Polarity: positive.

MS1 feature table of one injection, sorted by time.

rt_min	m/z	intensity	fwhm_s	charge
17.57	537.518	2.7e1	5	-
17.57	399.313	1.9e1	5	-
17.58	540.558	4.2e1	9	-
17.58	466.467	1.2e1	4	-
17.58	758.773	1.1e1	4	-
17.59	588.545	3.5e1	8	-
17.59	698.684	2.2e1	6	-
17.59	547.502	2.0e1	5	-
17.59	393.301	1.9e1	12	-
17.60	145.990	2.7e1	3	-
17.60	641.582	2.5e1	5	-
17.61	663.660	3.4e1	7	-
17.61	129.991	2.8e1	5	-
17.61	649.651	3.5e1	5	-
17.61	522.514	3.2e1	3	-
17.61	600.545	2.7e1	5	-
17.61	215.135	2.5e1	7	-
17.61	505.454	1.7e1	6	-
17.62	603.575	3.8e1	9	-
17.62	663.684	2.4e1	4	-
17.62	571.499	2.1e1	6	-
17.62	555.566	2.0e1	6	-
17.62	326.885	1.9e1	8	-
17.62	701.639	1.6e1	5	-
17.62	834.734	1.5e1	4	-
17.62	792.743	8.1e0	3	-
17.63	838.853	3.0e1	2	-
17.63	673.909	2.5e1	5	-
17.63	530.846	2.1e1	10	-
17.63	619.468	2.0e1	5	-
17.63	719.705	1.9e1	7	-
17.64	680.697	3.8e1	6	-
17.64	633.635	3.2e1	6	-
17.64	102.093	2.1e1	5	-
17.65	635.616	3.5e1	4	-
17.65	617.597	2.9e1	4	-
17.65	938.795	2.5e1	5	-
17.65	1006.765	2.3e1	5	-
17.65	597.517	1.6e1	4	-
17.65	761.770	9.3e0	5	-
17.66	734.798	3.7e1	5	-
17.66	688.663	3.7e1	5	-
17.66	661.643	3.2e1	7	-
17.66	809.870	2.6e1	4	-
17.66	870.799	2.6e1	5	-
17.67	526.534	3.0e1	3	-
17.67	401.947	2.9e1	13	-
17.67	1042.799	1.7e1	6	-
17.67	686.660	4.2e1	4	-
17.67	599.537	3.2e1	4	-
17.67	217.114	2.3e1	10	-
17.68	536.516	3.9e1	8	-
17.68	666.832	3.4e1	6	-
17.68	557.490	1.3e1	3	-
17.68	794.792	1.3e1	4	-
17.69	492.471	1.7e1	4	-
17.69	773.795	1.6e1	5	-
17.70	527.535	1.6e1	4	-
17.71	589.546	3.7e1	7	-
17.71	619.606	3.7e1	5	-
17.71	588.559	3.6e1	5	-
17.71	802.808	3.1e1	5	-
17.71	667.609	1.2e1	6	-
17.71	712.901	1.0e1	6	-
17.71	124.091	8.1e0	3	-
17.72	628.587	3.7e1	5	-
17.72	602.574	3.3e1	8	-
17.72	560.519	2.6e1	6	-
17.72	670.645	2.6e1	6	-
17.72	706.734	2.5e1	6	-
17.72	597.618	2.2e1	4	-
17.72	533.483	1.9e1	8	-
17.72	688.672	3.5e1	6	-
17.72	549.516	3.2e1	4	-
17.72	534.510	3.0e1	14	-
17.72	673.892	2.0e1	4	-
17.72	713.671	1.6e1	8	-
17.72	489.415	1.3e1	5	-
17.73	704.694	4.2e1	6	-
17.73	562.533	3.9e1	5	-
17.73	537.526	3.0e1	8	-
17.73	712.681	2.1e1	7	-
17.73	197.980	1.8e1	6	-
17.73	406.343	1.8e1	8	-
17.74	609.613	3.8e1	11	-
17.74	563.544	3.8e1	5	-
17.74	553.559	2.9e1	3	-
17.74	627.576	2.3e1	2	-
17.74	509.485	2.0e1	7	-
17.74	736.689	1.4e1	4	-
17.75	591.577	4.3e1	9	-
17.75	548.519	4.1e1	4	-
17.75	633.618	3.7e1	5	-
17.75	535.505	3.3e1	5	-
17.75	510.510	3.1e1	4	-
17.75	512.527	2.5e1	5	-
17.75	531.470	2.2e1	5	-
17.76	607.599	4.2e1	3	-
17.76	603.580	3.9e1	4	-
17.76	684.651	3.2e1	6	-
